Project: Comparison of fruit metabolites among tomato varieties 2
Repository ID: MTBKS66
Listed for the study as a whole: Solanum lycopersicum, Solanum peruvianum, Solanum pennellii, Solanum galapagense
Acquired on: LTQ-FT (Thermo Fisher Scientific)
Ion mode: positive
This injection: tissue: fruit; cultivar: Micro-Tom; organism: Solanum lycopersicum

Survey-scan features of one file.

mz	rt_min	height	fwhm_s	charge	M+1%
267.948	5.09	5.8e3	31	-	-
819.924	5.09	5.7e3	48	-	-
547.938	5.09	5.0e3	17	-	-
309.005	5.12	4.7e4	16	-	-
265.955	5.15	4.0e4	19	-	-
235.174	5.17	4.2e3	22	-	-
830.399	5.20	1.0e4	59	-	-
810.972	5.22	4.9e3	16	-	-
811.455	5.25	5.7e3	68	-	-
1118.737	5.28	1.4e4	50	-	-
547.939	5.33	5.6e3	25	-	-
812.406	5.33	4.7e3	19	-	-
265.954	5.35	4.9e4	58	-	-
810.381	5.35	4.7e4	19	2	65
1217.572	5.35	2.0e4	61	-	-
1115.561	5.35	7.8e3	16	-	-
553.253	5.35	7.5e3	19	-	-
641.275	5.35	7.4e3	17	-	-
1114.556	5.35	6.8e3	9	-	-
236.182	5.35	5.0e3	24	-	-
312.999	5.38	1.5e4	38	-	-
1217.513	5.38	6.4e3	8	-	-
1123.644	5.38	5.7e3	27	-	-
309.005	5.41	4.7e4	25	-	-
1361.775	5.41	9.5e3	25	-	-
611.267	5.49	5.0e3	14	-	-
236.185	5.51	2.9e4	14	-	-
1218.578	5.51	1.4e4	30	-	-
612.293	5.51	9.7e3	40	-	-
1361.285	5.51	8.3e3	11	-	-
267.951	5.54	4.9e4	21	-	-
1115.577	5.54	7.7e3	10	-	-
378.041	5.54	3.8e3	16	-	-
1118.740	5.57	1.1e4	21	-	-
1125.697	5.59	6.8e3	44	-	-
811.885	5.59	5.7e3	25	-	-
625.279	5.62	7.6e3	30	-	-
608.271	5.62	4.6e3	14	-	-
236.184	5.64	3.4e4	11	-	-
811.390	5.64	1.6e4	11	-	-
1102.665	5.64	8.4e3	32	-	-
810.396	5.67	5.8e4	19	2	96
810.940	5.67	2.1e4	21	-	-
835.417	5.67	8.1e3	27	-	-
821.410	5.67	6.8e3	32	-	-
1361.784	5.67	6.5e3	16	-	-
553.253	5.67	4.5e3	13	-	-
266.958	5.67	4.4e3	13	-	-
307.991	5.70	5.5e3	19	-	-
269.950	5.75	1.2e4	17	-	-
610.316	5.75	4.8e3	49	-	-
811.403	5.78	2.8e4	49	-	-
641.274	5.78	6.4e3	27	-	-
1360.783	5.78	6.0e3	16	-	-
1101.707	5.80	5.3e4	29	1	71
818.414	5.80	4.2e4	6	2	82
553.263	5.80	3.0e4	11	3	71
311.992	5.80	1.7e4	6	-	-
1115.064	5.80	1.4e4	30	1	44
1119.736	5.80	1.3e4	33	-	-
415.450	5.80	1.2e4	24	-	-
376.034	5.80	7.4e3	11	-	-
821.913	5.80	6.7e3	44	-	-
818.395	5.80	6.1e3	29	-	-
1217.505	5.80	5.6e3	28	-	-
810.378	5.83	4.2e4	8	2	86
829.395	5.83	2.0e4	19	-	-
1218.559	5.83	1.5e4	13	-	-
269.948	5.83	1.5e4	68	-	-
1361.764	5.83	1.0e4	11	-	-
1118.724	5.83	9.6e3	13	-	-
309.005	5.88	4.4e4	20	-	-
818.924	5.88	3.3e4	14	-	-
819.424	5.88	1.5e4	14	-	-
1124.702	5.88	1.3e4	11	-	-
1115.079	5.88	7.5e3	16	-	-
810.900	5.91	5.9e4	18	-	-
811.389	5.91	1.0e4	9	-	-
1080.561	5.91	7.4e3	19	-	-
579.271	5.91	4.2e3	13	-	-
818.897	5.91	3.9e3	24	-	-
267.952	5.93	4.6e4	21	-	-
611.278	5.93	9.1e3	32	-	-
834.921	5.93	8.5e3	14	-	-
610.262	5.93	8.1e3	16	-	-
1139.659	5.93	7.9e3	21	-	-
553.603	5.96	2.5e4	24	-	-
553.935	5.96	1.1e4	19	-	-
1080.578	5.96	4.3e3	16	-	-
1118.742	5.99	1.1e4	13	1	62
309.987	5.99	4.6e3	11	-	-
810.397	6.01	5.4e4	8	-	-
415.200	6.01	7.7e3	9	-	-
1115.567	6.01	7.3e3	29	-	-
309.992	6.04	1.2e4	11	-	-
834.422	6.04	9.6e3	16	-	-
830.399	6.04	6.5e3	13	-	-
810.952	6.07	1.5e4	14	-	-
267.952	6.09	4.8e4	6	-	-
326.120	6.21	3.1e4	10	-	-
525.123	6.21	2.9e4	7	-	-
385.171	6.21	2.8e4	8	-	-
391.143	6.21	2.1e4	8	-	-
379.039	6.21	1.9e4	7	-	-
505.167	6.21	1.5e4	8	-	-
490.170	6.21	9.4e3	10	-	-
302.091	6.23	3.3e4	12	-	-
626.197	6.23	3.0e4	8	-	-
234.097	6.26	7.7e4	7	-	-
505.177	6.26	7.3e4	10	-	-
667.231	6.26	5.8e4	12	1	32
517.177	6.26	5.3e4	10	-	-
361.134	6.26	3.2e4	12	-	-
360.150	6.26	3.1e4	11	-	-
222.097	6.26	3.0e4	7	-	-
385.135	6.26	2.9e4	11	-	-
378.031	6.26	2.9e4	14	-	-
543.132	6.26	2.6e4	25	-	-
326.108	6.26	1.4e4	23	-	-
325.118	6.29	5.3e4	8	-	-
421.156	6.29	2.9e4	8	-	-
332.101	6.29	2.7e4	7	-	-
535.188	6.29	1.7e4	13	-	-
810.936	6.29	1.1e4	11	-	-
279.048	6.32	2.1e4	13	-	-
384.150	6.32	1.6e4	20	-	-
811.920	6.32	1.2e4	11	-	-
234.097	6.35	7.6e4	8	-	-
533.218	6.35	4.0e4	8	-	-
219.027	6.35	3.9e4	11	-	-
446.186	6.35	3.7e4	10	-	-
377.042	6.35	3.4e4	13	-	-
441.101	6.35	2.2e4	15	-	-
249.037	6.35	2.2e4	6	-	-
379.038	6.37	4.0e4	10	-	-
269.087	6.42	6.1e4	5	-	-
1101.696	6.42	4.8e4	42	-	-
381.035	6.42	1.6e4	31	-	-
476.161	6.45	7.6e4	28	-	-
818.276	6.45	3.1e4	12	-	-
376.044	6.45	1.7e4	16	-	-
381.083	6.45	1.4e4	16	-	-
276.119	6.48	4.3e4	7	-	-
379.038	6.48	4.2e4	28	-	-
783.216	6.48	3.8e4	13	-	-
1160.392	6.48	1.8e4	10	-	-
295.102	6.48	1.3e4	10	-	-
163.058	6.48	6.0e3	11	-	-
832.293	6.51	7.4e4	8	-	-
380.033	6.51	7.4e4	13	-	-
1065.311	6.51	4.7e4	10	1	41
157.097	6.51	4.0e4	8	-	-
1174.408	6.51	3.3e4	7	-	-
364.269	6.51	3.1e4	7	-	-
251.076	6.51	2.8e4	8	-	-
148.060	6.51	2.7e4	12	-	-
685.226	6.51	2.4e4	12	-	-
289.092	6.51	1.0e4	12	-	-
490.170	6.53	5.2e4	8	-	-
523.186	6.53	3.5e4	12	-	-
610.202	6.53	2.8e4	10	-	-
336.048	6.53	2.5e4	8	-	-
1370.476	6.53	2.4e4	6	-	-
611.203	6.53	1.8e4	10	-	-
1027.327	6.53	1.3e4	11	-	-
702.266	6.56	6.4e4	12	-	-
678.163	6.56	5.1e4	7	-	-
249.206	6.56	4.8e4	26	-	-
981.472	6.56	2.3e4	16	2	129
951.395	6.56	1.7e4	12	-	-
723.180	6.56	1.6e4	10	-	-
383.077	6.56	1.6e4	10	-	-
810.433	6.56	9.3e3	29	-	-
503.208	6.59	4.9e4	8	-	-
204.087	6.59	4.1e4	19	-	-
353.071	6.59	1.7e4	20	-	-
723.210	6.59	9.9e3	13	-	-
564.213	6.62	4.4e4	7	-	-
1019.295	6.64	3.9e4	7	-	-
1101.661	6.64	9.4e3	14	-	-
631.148	6.67	4.4e4	7	-	-
610.218	6.67	2.6e4	14	-	-
309.998	6.67	1.2e4	27	-	-
249.206	6.70	4.7e4	5	-	-
223.081	6.70	3.1e4	9	-	-
294.264	6.70	2.4e4	19	-	-
335.069	6.70	2.0e4	7	-	-
235.092	6.73	5.6e4	7	-	-
609.291	6.73	2.6e4	34	1	31
234.097	6.73	1.6e4	7	-	-
609.300	6.73	9.7e3	21	-	-
263.016	6.76	2.2e4	11	-	-
195.088	6.76	1.3e4	13	-	-
324.207	6.76	1.3e4	27	-	-
1103.700	6.76	1.2e4	8	-	-
609.270	6.79	6.4e4	42	1	33
811.918	6.79	1.7e4	14	-	-
198.185	6.79	1.2e4	14	-	-
818.412	6.79	1.2e4	8	-	-
487.165	6.79	1.1e4	8	-	-
1027.383	6.82	5.3e4	9	-	-
571.226	6.82	4.8e4	7	-	-
810.397	6.82	3.0e4	29	-	-
540.612	6.82	2.0e4	13	-	-
428.037	6.85	2.5e4	9	-	-
308.001	6.85	1.4e4	18	-	-
324.059	6.91	6.5e4	8	-	-
647.133	6.91	5.9e4	6	-	-
349.068	6.91	5.3e4	5	-	-
376.042	6.91	2.4e4	37	-	-
268.100	6.93	3.6e4	5	-	-
378.026	6.96	1.3e4	32	-	-
811.914	7.07	2.5e4	9	-	-
115.087	7.13	1.5e4	12	-	-
198.185	7.16	1.4e4	15	-	-
249.206	7.19	5.1e4	29	-	-
195.087	7.19	1.3e4	15	-	-
378.029	7.19	1.2e4	20	-	-
324.238	7.19	8.0e3	12	-	-
380.040	7.22	5.5e3	13	-	-
376.028	7.24	1.3e4	45	-	-
1101.622	7.24	1.0e4	8	-	-
249.206	7.27	4.8e4	40	-	-
294.263	7.27	2.3e4	32	-	-
344.090	7.27	1.0e4	10	-	-
191.084	7.30	3.3e4	10	-	-
324.206	7.35	1.2e4	24	-	-
398.256	7.38	4.0e4	14	-	-
811.915	7.38	2.5e4	24	-	-
191.085	7.41	5.6e4	12	-	-
609.289	7.41	2.2e4	17	-	-
356.209	7.41	2.2e4	7	-	-
159.113	7.41	1.5e4	12	-	-
308.000	7.41	1.4e4	15	-	-
810.372	7.41	1.3e4	32	-	-
907.428	7.44	1.3e4	21	-	-
210.061	7.47	5.0e4	7	-	-
115.087	7.47	1.6e4	14	-	-
195.087	7.47	1.3e4	16	-	-
379.038	7.53	5.4e4	67	-	-
286.103	7.53	3.8e4	38	-	-
1101.693	7.55	5.7e4	306	1	71
409.019	7.55	5.0e4	41	-	-
245.077	7.55	4.0e4	22	-	-
193.034	7.55	3.2e4	9	-	-
631.007	7.55	3.0e4	43	-	-
906.406	7.55	9.1e3	14	-	-
438.980	7.58	4.0e4	38	-	-
500.047	7.58	3.6e4	12	-	-
437.103	7.58	1.5e4	18	-	-
378.025	7.58	7.9e3	23	-	-
385.061	7.61	4.6e4	10	-	-
423.022	7.64	7.6e3	16	-	-
500.048	7.67	4.3e4	29	2	44
245.077	7.67	3.6e4	24	-	-
599.057	7.67	1.5e4	25	-	-
791.083	7.67	9.4e3	9	-	-
385.055	7.67	6.0e3	36	-	-
437.972	7.70	1.9e4	32	-	-
802.311	7.70	1.1e4	13	-	-
391.284	7.70	1.0e4	61	-	-
195.088	7.73	1.3e4	18	-	-
215.016	7.73	6.9e3	36	-	-
245.079	7.73	4.8e3	9	-	-
404.034	7.76	3.8e4	41	-	-
577.088	7.76	2.0e4	34	-	-
308.021	7.76	1.5e4	25	-	-
207.159	7.76	1.5e4	36	-	-
402.087	7.79	5.5e4	39	-	-
769.114	7.79	3.3e4	32	1	30
238.092	7.79	1.4e4	40	-	-
385.061	7.82	6.5e4	26	1	17
193.034	7.82	6.3e4	16	-	-
596.061	7.82	3.2e4	40	-	-
786.140	7.82	1.6e4	22	-	-
1249.179	7.82	1.3e4	18	2	88
1153.666	7.82	1.2e4	22	2	99
1153.166	7.85	1.9e4	20	1	63
692.074	7.85	1.8e4	27	2	49
407.043	7.85	1.6e4	31	-	-
619.056	7.85	1.5e4	50	-	-
1101.661	7.85	1.1e4	50	-	-
404.536	7.85	8.6e3	20	-	-
604.047	7.89	1.3e4	31	-	-
438.973	7.89	7.3e3	43	-	-
143.118	7.92	7.6e3	15	-	-
769.098	7.92	4.5e3	13	-	-
193.034	7.95	5.5e4	16	-	-
308.021	7.95	1.3e4	16	-	-
266.232	7.95	1.3e4	15	-	-
437.103	7.95	1.0e4	11	-	-
700.060	7.95	9.9e3	24	-	-
231.993	7.98	8.9e3	24	-	-
793.072	7.98	7.9e3	24	-	-
604.955	7.98	7.6e3	18	-	-
402.083	7.98	6.8e3	22	-	-
409.013	7.98	6.6e3	31	-	-
801.306	8.01	2.1e4	66	-	-
1002.941	8.01	1.1e4	49	-	-
1098.451	8.01	7.8e3	31	2	110
601.046	8.04	2.4e4	69	-	-
195.088	8.04	1.6e4	27	-	-
810.900	8.04	1.6e4	18	-	-
409.019	8.07	5.0e4	51	-	-
309.998	8.07	1.3e4	73	-	-
407.029	8.07	6.9e3	36	-	-
379.044	8.07	6.4e3	9	-	-
668.965	8.07	5.9e3	16	-	-
425.015	8.10	8.3e3	27	-	-
1099.456	8.10	8.0e3	14	-	-
325.113	8.10	8.0e3	46	-	-
245.077	8.13	2.2e4	16	-	-
381.035	8.13	1.6e4	41	-	-
159.113	8.13	1.3e4	9	-	-
810.935	8.13	7.2e3	11	-	-
234.061	8.16	7.2e4	16	-	-
249.206	8.16	4.7e4	47	-	-
402.089	8.16	2.4e4	7	-	-
286.103	8.16	2.0e4	13	-	-
619.044	8.16	8.8e3	51	-	-
811.400	8.16	8.3e3	20	-	-
325.043	8.16	7.0e3	13	-	-
906.929	8.19	2.7e4	100	-	-
310.113	8.19	2.5e4	22	-	-
540.939	8.19	7.1e3	18	-	-
601.036	8.19	4.5e3	12	-	-
198.185	8.22	1.7e4	45	-	-
906.907	8.22	5.2e3	13	-	-
812.419	8.25	5.6e3	20	-	-
193.034	8.28	2.8e4	25	-	-
423.011	8.28	6.0e3	11	-	-
210.061	8.31	4.9e4	17	-	-
294.264	8.31	2.0e4	38	-	-
159.113	8.31	1.4e4	7	-	-
378.026	8.31	1.0e4	19	-	-
329.007	8.31	5.0e3	12	-	-
378.040	8.34	2.3e4	7	-	-
204.087	8.34	1.0e4	85	-	-
324.207	8.37	1.5e4	56	-	-
366.285	8.37	1.3e4	28	-	-
437.104	8.37	8.6e3	14	-	-
310.113	8.40	2.6e4	16	-	-
377.045	8.40	6.1e3	32	-	-
906.407	8.40	4.8e3	32	-	-
236.184	8.42	2.2e4	12	-	-
423.012	8.42	6.9e3	16	-	-
232.988	8.42	6.1e3	16	-	-
379.038	8.45	5.9e4	39	1	7
234.061	8.45	5.3e4	26	-	-
245.077	8.45	1.9e4	14	-	-
427.030	8.45	6.0e3	25	-	-
402.088	8.48	1.8e4	38	-	-
159.113	8.48	1.5e4	14	-	-
342.085	8.48	9.9e3	53	-	-
340.124	8.51	7.5e3	31	-	-
609.240	8.51	6.4e3	28	-	-
610.303	8.51	4.8e3	33	-	-
540.612	8.57	2.3e4	89	3	72
193.034	8.57	2.1e4	16	-	-
382.029	8.57	1.1e4	37	-	-
615.036	8.57	5.1e3	9	-	-
294.264	8.60	2.2e4	12	-	-
500.118	8.63	7.0e3	40	-	-
286.103	8.66	2.0e4	37	-	-
218.066	8.66	8.3e3	59	-	-
378.040	8.68	2.4e4	7	-	-
810.379	8.68	8.4e3	16	-	-
404.034	8.68	7.3e3	9	-	-
611.275	8.71	3.9e3	12	-	-
609.270	8.74	6.9e4	94	-	-
325.043	8.74	1.5e4	39	-	-
1101.731	8.74	5.7e3	31	-	-
811.436	8.74	5.1e3	31	-	-
810.948	8.74	4.2e3	23	-	-
377.041	8.77	5.5e4	188	-	-
294.264	8.80	2.3e4	14	-	-
266.233	8.80	2.0e4	92	-	-
517.070	8.80	7.9e3	23	-	-
230.990	8.83	5.4e4	17	-	-
376.042	8.83	2.6e4	73	1	21
235.183	8.83	1.7e4	12	-	-
150.058	8.83	1.4e4	37	-	-
604.620	8.83	6.4e3	32	-	-
609.290	8.86	2.9e4	200	-	-
409.019	8.86	2.7e4	26	-	-
541.281	8.86	1.0e4	20	-	-
191.085	8.86	7.5e3	10	-	-
625.275	8.86	7.2e3	62	-	-
177.039	8.86	5.4e3	37	-	-
322.077	8.89	3.2e4	9	-	-
195.088	8.89	1.4e4	33	-	-
218.066	8.89	8.9e3	7	-	-
308.091	8.92	4.8e4	40	-	-
294.264	8.92	2.5e4	57	-	-
268.104	8.92	1.4e4	26	-	-
812.419	8.92	8.7e3	17	-	-
163.060	8.92	8.2e3	98	-	-
143.118	8.92	7.5e3	39	-	-
381.035	8.95	1.8e4	61	-	-
423.010	8.95	4.8e3	25	-	-
